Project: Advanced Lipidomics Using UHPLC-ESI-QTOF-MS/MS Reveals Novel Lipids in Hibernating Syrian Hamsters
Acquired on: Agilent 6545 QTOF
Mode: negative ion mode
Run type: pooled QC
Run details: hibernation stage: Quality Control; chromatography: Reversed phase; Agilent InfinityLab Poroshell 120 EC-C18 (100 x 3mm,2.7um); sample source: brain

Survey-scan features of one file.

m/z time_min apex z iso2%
469.026 0.18 8.2e2 - -
169.980 0.25 7.9e2 - -
469.026 0.41 9.7e2 - -
169.983 0.53 8.1e2 - -
281.248 0.61 2.4e3 - -
169.973 0.63 7.4e2 - -
347.047 0.68 5.3e3 - -
429.050 0.68 3.0e3 - -
593.055 0.68 8.0e2 - -
629.155 0.69 5.2e3 1 -
403.008 0.69 4.3e3 1 -
613.139 0.69 4.2e3 - -
651.137 0.69 3.6e3 - -
226.036 0.69 3.4e3 - -
302.099 0.69 2.6e3 - -
673.119 0.69 2.5e3 - -
367.028 0.69 2.1e3 - -
606.074 0.69 1.9e3 - -
629.275 0.69 1.7e3 - -
615.258 0.69 1.7e3 - -
595.290 0.69 1.5e3 - -
581.274 0.69 1.3e3 - -
609.305 0.69 1.0e3 - -
500.083 0.69 6.2e3 1 -
186.040 0.69 2.0e3 - -
284.088 0.69 1.8e3 - -
530.093 0.69 1.2e3 - -
241.083 0.69 1.1e3 - -
565.046 0.69 1.1e3 - -
391.033 0.69 9.8e2 - -
511.105 0.69 9.4e2 - -
324.033 0.69 9.1e2 - -
295.005 0.69 9.0e2 - -
455.084 0.69 8.2e2 - -
282.030 0.69 8.2e2 - -
283.990 0.69 7.9e2 - -
195.992 0.70 5.9e3 - -
158.973 0.70 5.1e3 - -
290.978 0.70 4.3e3 - -
156.030 0.70 4.1e3 - -
